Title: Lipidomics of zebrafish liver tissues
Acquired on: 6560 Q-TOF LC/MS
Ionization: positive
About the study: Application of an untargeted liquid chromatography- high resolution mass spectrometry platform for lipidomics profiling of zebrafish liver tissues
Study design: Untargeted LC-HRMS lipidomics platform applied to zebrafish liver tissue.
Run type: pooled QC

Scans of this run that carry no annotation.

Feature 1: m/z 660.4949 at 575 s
73.0629 (15%), 116.1053 (13%), 177.1103 (27%), 281.1768 (5%), 313.2467 (14%), 314.2777 (11%), 404.8881 (4%), 423.3329 (13%), 643.4610 (55%), 644.4506 (16%), 660.4905 (100%)

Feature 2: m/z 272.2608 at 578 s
104.0691 (25%), 255.0860 (9%), 272.2583 (100%)

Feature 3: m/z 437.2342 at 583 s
135.0806 (21%), 195.1243 (7%), 210.1180 (6%), 227.0787 (3%), 239.1451 (13%), 324.2608 (6%), 437.2321 (100%)

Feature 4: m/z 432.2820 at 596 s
73.0642 (67%), 73.9455 (6%), 89.0293 (7%), 89.0892 (5%), 105.0703 (15%), 133.0870 (5%), 173.0944 (8%), 175.1107 (100%), 210.9319 (3%), 415.2552 (12%), 416.2483 (4%)

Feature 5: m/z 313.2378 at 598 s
61.0766 (15%), 62.0582 (7%), 69.0710 (9%), 125.0223 (11%), 268.2687 (16%), 296.3322 (5%), 313.2337 (100%)

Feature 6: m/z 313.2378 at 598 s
71.0859 (8%), 89.0588 (17%), 109.0528 (12%), 141.0147 (25%), 195.0910 (12%), 212.0914 (23%), 313.2349 (100%)

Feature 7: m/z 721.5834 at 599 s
89.0610 (7%), 115.0716 (17%), 209.1174 (24%), 259.1744 (4%), 273.9615 (4%), 289.2433 (9%), 397.2733 (60%), 398.2788 (4%), 464.2478 (4%), 721.5749 (100%)

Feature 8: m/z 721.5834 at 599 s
269.2213 (3%), 299.2119 (1%), 373.1864 (4%), 397.2727 (16%), 398.2774 (7%), 419.2130 (4%), 443.8659 (2%), 535.3405 (3%), 706.5266 (1%), 707.3071 (1%), 721.5797 (100%)

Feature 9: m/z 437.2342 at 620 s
121.0633 (23%), 133.0849 (32%), 169.0822 (17%), 209.1142 (10%), 210.1163 (22%), 239.1478 (76%), 239.2302 (6%), 303.1601 (23%), 331.1203 (23%), 396.1874 (9%), 421.3482 (11%), 437.2309 (100%)

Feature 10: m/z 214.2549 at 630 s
173.0629 (10%), 214.2528 (100%)

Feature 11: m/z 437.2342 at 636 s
60.0445 (12%), 60.0542 (2%), 135.0804 (6%), 195.1213 (7%), 197.1398 (6%), 209.1145 (6%), 227.0830 (11%), 239.1512 (7%), 253.1267 (10%), 420.3647 (7%), 437.2302 (100%)

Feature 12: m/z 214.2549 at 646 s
71.0864 (34%), 96.0703 (17%), 214.2526 (100%)

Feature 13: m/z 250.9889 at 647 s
71.0830 (12%), 105.0327 (13%), 196.9664 (30%), 223.9767 (100%)

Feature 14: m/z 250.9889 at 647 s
223.9759 (100%), 250.9887 (21%)

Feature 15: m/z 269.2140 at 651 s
91.0531 (100%), 175.1456 (55%), 185.1325 (66%), 209.1205 (95%), 210.1570 (65%)

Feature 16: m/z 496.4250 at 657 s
90.0619 (13%), 99.1152 (27%), 117.0903 (11%), 133.0844 (30%), 157.0459 (10%), 165.0862 (36%), 259.0438 (28%), 270.3197 (5%), 283.1775 (100%), 427.2424 (9%), 461.2759 (13%), 478.3161 (5%), 478.7986 (9%)

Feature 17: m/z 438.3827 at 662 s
89.0583 (26%), 90.0609 (12%), 133.0856 (35%), 151.0978 (9%), 177.1105 (16%), 223.1546 (7%), 239.1474 (100%), 240.1509 (30%), 253.1227 (30%), 403.2851 (14%), 421.3568 (31%)

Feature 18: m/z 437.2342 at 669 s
133.0842 (15%), 136.0840 (10%), 181.0849 (11%), 209.1186 (10%), 239.1482 (36%), 341.2296 (18%), 396.1897 (18%), 397.1893 (11%), 437.2329 (100%)

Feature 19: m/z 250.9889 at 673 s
98.9820 (4%), 135.0775 (13%), 172.1281 (18%), 223.9760 (100%)

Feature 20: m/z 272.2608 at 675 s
71.0843 (12%), 143.1167 (8%), 153.0671 (2%), 272.2603 (100%)

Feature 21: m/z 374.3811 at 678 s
135.0808 (3%), 136.1103 (53%), 300.2908 (14%), 312.9471 (6%), 374.3795 (100%)

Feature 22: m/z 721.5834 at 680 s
73.0658 (6%), 111.1160 (5%), 209.1180 (8%), 397.2737 (61%), 721.5773 (100%)

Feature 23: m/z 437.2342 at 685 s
89.0570 (13%), 133.0860 (4%), 137.0590 (17%), 210.1195 (5%), 377.3203 (10%), 437.2333 (100%)

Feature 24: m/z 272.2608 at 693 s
230.1370 (7%), 231.0778 (18%), 272.2569 (100%)

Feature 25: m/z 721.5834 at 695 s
118.0735 (6%), 397.2753 (47%), 471.2342 (7%), 481.0717 (3%), 507.4709 (9%), 607.4012 (4%), 686.4327 (5%), 721.5776 (100%)

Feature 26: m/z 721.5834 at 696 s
60.0558 (3%), 133.0995 (2%), 223.1306 (8%), 382.2246 (5%), 397.2757 (2%), 494.2674 (4%), 607.3834 (3%), 721.5781 (100%)

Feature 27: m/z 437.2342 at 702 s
203.0966 (12%), 213.1615 (16%), 227.0833 (26%), 228.0814 (13%), 239.1466 (15%), 437.2303 (100%)

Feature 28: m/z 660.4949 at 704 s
71.0866 (50%), 133.0840 (15%), 386.4622 (11%), 397.2374 (4%), 503.3049 (34%), 604.5587 (6%), 643.4590 (33%), 660.4890 (100%)

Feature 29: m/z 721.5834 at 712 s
60.0815 (7%), 199.0893 (13%), 347.2872 (6%), 397.2724 (30%), 397.4112 (3%), 471.2411 (22%), 472.2355 (8%), 721.5757 (100%)

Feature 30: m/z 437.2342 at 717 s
89.0593 (7%), 110.1040 (17%), 195.1200 (4%), 209.1162 (9%), 239.1465 (6%), 337.2115 (10%), 377.2159 (10%), 437.2294 (100%)

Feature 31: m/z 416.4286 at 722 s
73.0647 (16%), 91.0543 (27%), 92.0553 (17%), 133.0650 (8%), 151.0714 (10%), 211.0734 (6%), 254.2885 (3%), 324.3617 (25%), 416.4234 (100%)

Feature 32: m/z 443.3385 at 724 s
133.0880 (14%), 230.1012 (13%), 340.3206 (5%), 443.3350 (100%)

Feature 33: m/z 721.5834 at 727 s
120.9954 (19%), 147.1145 (12%), 259.1519 (5%), 260.1234 (5%), 270.3182 (6%), 296.1548 (9%), 393.1653 (2%), 397.2735 (43%), 397.3759 (4%), 471.3276 (6%), 721.5734 (100%)

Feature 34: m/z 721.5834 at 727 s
139.1115 (5%), 397.2776 (8%), 471.2326 (2%), 495.2961 (8%), 522.9449 (3%), 608.5051 (5%), 688.4266 (4%), 703.6932 (3%), 721.5773 (100%)

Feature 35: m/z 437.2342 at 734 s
61.0398 (29%), 89.0607 (3%), 151.1081 (8%), 210.1205 (3%), 213.1584 (13%), 229.0810 (6%), 239.1519 (20%), 421.3455 (8%), 437.2294 (100%)

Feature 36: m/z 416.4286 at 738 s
73.0663 (19%), 267.1951 (6%), 305.2505 (11%), 316.1478 (7%), 416.4243 (100%)

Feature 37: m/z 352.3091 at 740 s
71.0835 (13%), 89.0594 (100%), 107.0666 (21%), 251.0504 (6%)

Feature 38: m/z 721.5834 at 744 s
141.0722 (9%), 177.0873 (3%), 213.1660 (4%), 279.2043 (7%), 325.1776 (7%), 358.1435 (5%), 372.1669 (9%), 397.2752 (63%), 397.7017 (9%), 398.2713 (12%), 704.7178 (6%), 721.5768 (100%)

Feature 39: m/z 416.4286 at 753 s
91.0525 (20%), 121.0512 (6%), 209.0577 (5%), 359.1444 (7%), 416.4244 (100%)

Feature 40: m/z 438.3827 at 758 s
89.0593 (100%), 133.0846 (42%), 152.1019 (15%), 177.1163 (4%), 229.0866 (19%), 239.1450 (25%), 240.1507 (11%), 250.1413 (19%), 291.0069 (5%), 343.1943 (6%), 392.2975 (12%), 396.1917 (10%)

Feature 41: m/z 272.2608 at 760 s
104.0688 (28%), 212.1987 (26%), 231.0988 (21%), 272.2578 (100%)

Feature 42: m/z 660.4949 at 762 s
87.0426 (8%), 89.0610 (9%), 133.0871 (20%), 139.1465 (6%), 141.1601 (12%), 267.1759 (14%), 315.2854 (7%), 493.3743 (11%), 643.4609 (9%), 644.4637 (12%), 660.4948 (100%)

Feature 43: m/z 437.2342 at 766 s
81.0356 (10%), 95.0477 (7%), 136.0853 (9%), 227.0826 (26%), 239.1524 (7%), 396.1904 (11%), 437.2306 (100%)

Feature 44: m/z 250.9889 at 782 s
107.0506 (4%), 175.0356 (11%), 196.9651 (44%), 223.9761 (100%)

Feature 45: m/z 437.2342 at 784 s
99.0435 (11%), 133.0836 (9%), 135.0805 (15%), 209.9746 (5%), 239.1226 (8%), 239.1468 (11%), 297.0578 (10%), 437.2301 (100%)

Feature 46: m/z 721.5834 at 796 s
60.0637 (14%), 135.0772 (16%), 141.0560 (4%), 184.0751 (8%), 347.2944 (9%), 397.2743 (100%), 398.2815 (6%), 445.2393 (5%), 471.2323 (22%), 492.3367 (5%), 721.5761 (94%)

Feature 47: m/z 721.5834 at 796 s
157.1014 (2%), 397.2756 (13%), 471.2296 (6%), 721.5799 (100%)

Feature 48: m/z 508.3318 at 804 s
73.0634 (14%), 135.0784 (42%), 161.0958 (25%), 173.0975 (42%), 183.0489 (12%), 209.1173 (100%), 251.1627 (41%), 430.2228 (17%), 466.2997 (15%), 491.3519 (15%)

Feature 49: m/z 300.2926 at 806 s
89.0579 (8%), 100.0768 (10%), 220.0659 (10%), 225.1684 (28%), 242.1477 (5%), 258.1141 (14%), 283.1743 (6%), 300.2919 (100%)

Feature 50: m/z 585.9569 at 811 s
409.1387 (5%), 422.0839 (32%), 470.9716 (14%), 525.8954 (100%), 526.8936 (20%), 569.2864 (35%)

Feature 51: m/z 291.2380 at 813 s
85.0284 (37%), 127.1098 (13%), 174.0113 (10%), 229.1422 (57%), 229.1764 (4%), 230.0735 (8%), 291.2351 (100%)

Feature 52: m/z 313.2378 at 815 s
131.0804 (7%), 149.0172 (3%), 195.1387 (5%), 272.2589 (59%), 279.2434 (15%), 313.2361 (100%)

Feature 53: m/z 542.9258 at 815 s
89.0585 (24%), 105.1073 (100%), 137.1291 (33%), 221.9115 (48%), 267.1177 (23%), 461.2978 (18%), 525.8904 (29%)

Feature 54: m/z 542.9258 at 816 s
110.9520 (55%), 175.0981 (93%), 222.9525 (25%), 284.9912 (23%), 321.9509 (12%), 367.9770 (47%), 525.8927 (100%), 526.8861 (40%)

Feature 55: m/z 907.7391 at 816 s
64.9769 (5%), 360.3629 (66%), 361.3642 (6%), 388.3378 (5%), 388.3945 (100%), 389.3926 (4%), 430.8935 (6%), 526.9588 (4%), 659.2951 (10%), 668.5253 (5%), 744.1157 (5%), 907.7395 (18%)

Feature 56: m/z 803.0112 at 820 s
228.9828 (54%), 229.9872 (3%), 269.0004 (20%), 280.9756 (8%), 388.3924 (3%), 392.9896 (100%), 433.0032 (8%), 474.9929 (48%), 475.9911 (5%), 515.0104 (12%), 516.9734 (3%), 556.9955 (29%), 638.9998 (8%), 680.9885 (4%)

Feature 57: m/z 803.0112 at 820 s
64.9772 (7%), 228.9839 (14%), 268.9983 (30%), 388.3934 (11%), 392.9908 (41%), 393.9927 (10%), 433.0066 (11%), 474.9939 (53%), 556.9960 (100%), 638.9990 (94%), 639.9990 (15%), 721.0015 (44%), 722.0037 (6%), 762.9912 (10%)

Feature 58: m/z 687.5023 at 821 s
64.9787 (21%), 104.9925 (14%), 186.9929 (10%), 228.9876 (18%), 269.0016 (33%), 269.9970 (13%), 280.9973 (13%), 351.0028 (9%), 392.9893 (22%), 532.9402 (12%), 572.9615 (13%), 594.9395 (14%), 614.9492 (12%), 687.4954 (100%)

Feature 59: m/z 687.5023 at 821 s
228.9867 (6%), 244.9521 (4%), 269.0023 (27%), 295.1458 (6%), 351.0031 (4%), 392.9939 (3%), 410.9554 (6%), 490.9585 (7%), 515.0032 (10%), 530.0191 (5%), 556.9944 (7%), 599.3607 (3%), 638.9924 (5%), 687.4954 (100%)

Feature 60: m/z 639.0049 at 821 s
64.9773 (13%), 186.9948 (8%), 228.9835 (100%), 268.9977 (14%), 392.9894 (16%), 474.9904 (4%)

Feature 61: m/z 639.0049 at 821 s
104.9916 (3%), 186.9946 (4%), 228.9834 (56%), 268.9980 (18%), 270.0014 (3%), 392.9896 (100%), 393.9934 (3%), 433.0032 (5%), 474.9935 (62%), 475.9892 (5%), 516.0044 (3%), 556.9948 (26%), 558.0063 (3%), 639.0007 (5%)

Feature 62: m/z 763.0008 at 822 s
186.9912 (31%), 228.9823 (100%), 268.9975 (96%), 270.0036 (42%), 271.0021 (27%), 350.9991 (25%), 352.9747 (74%), 433.0043 (40%), 434.0076 (19%), 434.9871 (80%), 435.9788 (20%), 516.9789 (27%), 517.0091 (32%), 598.9796 (31%)

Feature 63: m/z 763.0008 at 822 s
268.9963 (100%), 392.9889 (38%), 433.0031 (97%), 434.9794 (62%), 435.0107 (58%), 515.0078 (59%), 516.9879 (75%), 556.9909 (34%), 558.0034 (49%), 598.9764 (74%), 599.0107 (52%), 680.9879 (89%), 721.0157 (39%), 763.0016 (42%)

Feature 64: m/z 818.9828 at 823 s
104.9908 (51%), 105.9947 (18%), 186.9931 (50%), 228.9778 (18%), 268.9988 (100%), 392.9890 (19%), 408.9597 (89%), 433.0023 (43%), 434.0076 (22%), 490.9602 (64%), 514.9973 (21%), 549.1829 (14%), 721.2746 (25%), 759.4830 (26%)

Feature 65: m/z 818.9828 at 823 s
268.9989 (53%), 408.9617 (14%), 433.0083 (50%), 490.9625 (76%), 507.2259 (36%), 515.0093 (61%), 572.9623 (49%), 573.9686 (15%), 629.2169 (10%), 654.9675 (100%), 669.0026 (16%), 671.4980 (12%), 736.9637 (64%), 760.5825 (38%)

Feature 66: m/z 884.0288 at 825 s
104.9922 (6%), 186.9953 (12%), 268.9995 (96%), 392.9908 (16%), 433.0057 (82%), 434.0101 (6%), 474.9943 (17%), 515.0076 (100%), 556.9951 (21%), 597.0121 (28%), 639.0023 (8%), 679.0126 (14%), 761.0217 (10%), 843.0164 (7%)

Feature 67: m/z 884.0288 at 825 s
268.9993 (31%), 351.0009 (10%), 433.0055 (61%), 474.9912 (7%), 515.0089 (100%), 516.0110 (11%), 556.9974 (19%), 597.0108 (40%), 638.9992 (8%), 679.0128 (46%), 721.0042 (27%), 761.0164 (29%), 843.0170 (41%), 844.0205 (9%)

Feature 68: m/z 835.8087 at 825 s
91.0544 (2%), 146.9809 (2%), 228.9822 (4%), 268.9968 (12%), 388.3942 (100%), 389.3986 (15%), 416.9521 (3%), 433.0017 (10%), 500.9964 (7%), 515.0117 (6%), 597.0124 (3%), 657.6254 (4%)

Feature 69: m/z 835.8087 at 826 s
104.9902 (2%), 268.9980 (8%), 360.3663 (8%), 388.3952 (100%), 389.3999 (17%), 433.0031 (9%), 515.0056 (17%), 679.0216 (3%), 776.5862 (4%), 829.5529 (3%)

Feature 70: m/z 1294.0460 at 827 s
186.9945 (18%), 268.9975 (42%), 433.0017 (56%), 515.0083 (100%), 679.0129 (39%), 680.0191 (17%), 761.0174 (40%), 843.0201 (86%), 925.0219 (62%), 1007.0257 (61%), 1008.0334 (26%), 1089.0298 (29%), 1090.0363 (21%), 1171.0292 (35%)

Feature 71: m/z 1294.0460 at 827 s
433.0024 (59%), 515.0058 (57%), 597.0056 (20%), 720.9962 (23%), 761.0084 (45%), 762.0179 (35%), 843.0189 (50%), 843.5831 (22%), 857.9172 (30%), 885.0064 (31%), 925.0271 (28%), 1007.0291 (100%), 1089.0269 (44%), 1171.0321 (63%)

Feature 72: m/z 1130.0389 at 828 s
268.9991 (44%), 433.0028 (67%), 515.0078 (100%), 516.0106 (17%), 597.0114 (45%), 598.0179 (10%), 638.9989 (17%), 679.0146 (63%), 761.0181 (48%), 843.0178 (52%), 885.0099 (13%), 925.0234 (43%), 967.0109 (11%), 1007.0261 (32%)

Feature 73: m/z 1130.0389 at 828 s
268.9983 (45%), 433.0043 (56%), 515.0065 (100%), 597.0121 (52%), 679.0150 (93%), 680.0087 (21%), 761.0120 (66%), 843.0193 (57%), 844.0228 (30%), 925.0206 (61%), 926.0255 (25%), 1007.0244 (85%), 1008.0282 (29%), 1089.0295 (76%)

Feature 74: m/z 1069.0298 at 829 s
186.9949 (17%), 268.9977 (58%), 392.9916 (22%), 433.0040 (100%), 515.0079 (82%), 516.0143 (17%), 556.9932 (45%), 597.0092 (33%), 639.0016 (52%), 679.0145 (58%), 720.9984 (59%), 803.0024 (38%), 843.0190 (40%), 885.0156 (32%)

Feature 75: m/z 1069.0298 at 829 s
268.9985 (33%), 433.0042 (91%), 515.0073 (87%), 556.9952 (59%), 597.0078 (50%), 679.0183 (58%), 721.0070 (75%), 761.0161 (32%), 803.0086 (34%), 843.0222 (100%), 885.0063 (67%), 925.0250 (34%), 1007.0246 (99%), 1049.0198 (48%)

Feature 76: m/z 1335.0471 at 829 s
268.9980 (30%), 433.0066 (70%), 515.0099 (96%), 597.0143 (66%), 679.0137 (55%), 761.0141 (46%), 843.0151 (98%), 844.0186 (62%), 925.0212 (94%), 926.0201 (21%), 1007.0220 (100%), 1008.0276 (34%), 1089.0266 (61%), 1171.0348 (47%)

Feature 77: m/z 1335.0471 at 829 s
350.9959 (14%), 433.0062 (17%), 515.0102 (21%), 597.0114 (20%), 639.0010 (14%), 679.0142 (19%), 680.0098 (14%), 761.0214 (21%), 843.0239 (33%), 925.0273 (36%), 1007.0245 (100%), 1089.0282 (45%), 1090.0275 (12%), 1171.0305 (61%)

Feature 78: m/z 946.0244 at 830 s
186.9934 (23%), 268.9986 (100%), 392.9894 (40%), 433.0040 (86%), 474.9890 (23%), 515.0069 (66%), 556.9951 (65%), 597.0117 (17%), 638.9971 (58%), 640.0034 (17%), 679.0076 (14%), 720.9995 (63%), 803.0011 (24%), 885.0028 (20%)

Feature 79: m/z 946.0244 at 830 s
268.9976 (48%), 392.9875 (18%), 433.0033 (52%), 474.9901 (13%), 515.0064 (100%), 556.9962 (38%), 597.0042 (14%), 638.9981 (28%), 679.0107 (35%), 721.0013 (35%), 761.0180 (24%), 803.0010 (40%), 843.0208 (34%), 885.0006 (24%)

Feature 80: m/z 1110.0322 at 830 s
268.9993 (62%), 433.0046 (64%), 515.0071 (100%), 556.9924 (36%), 597.0111 (28%), 638.9942 (52%), 679.0126 (38%), 721.0018 (46%), 803.0001 (34%), 843.0201 (52%), 885.0080 (37%), 925.0204 (31%), 967.0132 (25%), 1049.0273 (33%)

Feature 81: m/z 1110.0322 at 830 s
268.9971 (91%), 433.0035 (48%), 515.0085 (100%), 597.0076 (51%), 638.9923 (35%), 679.0119 (78%), 720.9946 (39%), 761.0135 (56%), 843.0196 (92%), 884.9960 (60%), 925.0192 (37%), 967.0039 (62%), 1007.0267 (42%), 1049.0167 (43%)

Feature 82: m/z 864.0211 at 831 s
186.9930 (14%), 228.9812 (29%), 268.9963 (100%), 350.9982 (9%), 392.9888 (38%), 433.0018 (58%), 474.9895 (32%), 515.0046 (66%), 556.9916 (47%), 557.9980 (13%), 638.9968 (40%), 720.9974 (28%), 782.5662 (17%), 803.0015 (12%)

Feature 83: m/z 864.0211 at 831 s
186.9919 (12%), 268.9947 (45%), 350.9955 (12%), 433.0020 (69%), 515.0063 (100%), 556.9909 (34%), 597.0117 (15%), 638.9973 (31%), 679.0148 (28%), 720.9980 (59%), 721.9976 (15%), 782.5632 (17%), 802.9990 (17%), 843.0128 (29%)

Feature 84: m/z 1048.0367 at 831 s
186.9937 (9%), 268.9966 (40%), 392.9857 (13%), 433.0022 (46%), 515.0049 (100%), 516.0084 (13%), 556.9915 (21%), 597.0096 (30%), 638.9927 (19%), 679.0117 (45%), 721.0004 (16%), 761.0168 (21%), 843.0143 (34%), 885.0032 (9%)

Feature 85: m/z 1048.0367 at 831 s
268.9955 (28%), 433.0011 (27%), 515.0040 (100%), 597.0082 (53%), 638.9925 (24%), 679.0128 (57%), 720.9961 (20%), 761.0148 (45%), 802.9969 (14%), 843.0187 (93%), 844.0189 (23%), 885.0021 (18%), 925.0211 (44%), 1007.0240 (57%)

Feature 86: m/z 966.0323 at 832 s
268.9978 (48%), 350.9984 (12%), 392.9882 (10%), 433.0049 (100%), 474.9971 (10%), 515.0076 (94%), 516.0101 (10%), 556.9959 (31%), 597.0106 (23%), 639.0026 (19%), 679.0138 (40%), 720.9990 (11%), 761.0172 (20%), 843.0191 (25%)

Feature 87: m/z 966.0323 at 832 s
268.9980 (44%), 433.0047 (38%), 515.0074 (100%), 557.0001 (19%), 597.0090 (41%), 638.9983 (28%), 679.0132 (35%), 721.0001 (26%), 761.0180 (39%), 803.0054 (23%), 843.0191 (56%), 885.0140 (9%), 925.0201 (33%), 926.0349 (9%)

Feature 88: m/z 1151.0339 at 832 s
268.9964 (35%), 433.0065 (47%), 515.0101 (95%), 556.9968 (25%), 597.0060 (26%), 638.9987 (22%), 679.0053 (21%), 720.9963 (100%), 843.0154 (22%), 885.0049 (24%), 967.0117 (22%), 1007.0164 (19%), 1093.0217 (26%), 1130.9963 (23%)

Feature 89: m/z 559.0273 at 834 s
228.9823 (39%), 229.9828 (10%), 230.9849 (10%), 268.9970 (22%), 269.0362 (100%), 351.0341 (10%), 385.2223 (11%), 392.9884 (25%), 394.9894 (29%), 433.0414 (59%), 434.9734 (10%), 477.4325 (12%), 477.9681 (20%), 542.4171 (10%)

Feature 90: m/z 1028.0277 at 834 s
104.9903 (27%), 268.9968 (62%), 284.0056 (22%), 392.9885 (19%), 433.0037 (79%), 474.9911 (28%), 515.0054 (100%), 556.9919 (64%), 597.0134 (45%), 638.9979 (36%), 679.0134 (19%), 721.0031 (72%), 761.0106 (20%), 802.9992 (31%)

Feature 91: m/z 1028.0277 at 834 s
268.9968 (46%), 350.9998 (26%), 433.0000 (97%), 515.0067 (100%), 556.9918 (46%), 638.9979 (63%), 679.0108 (58%), 720.9982 (66%), 721.9984 (27%), 761.0099 (68%), 802.9990 (42%), 843.0153 (81%), 885.0056 (30%), 925.0241 (45%)
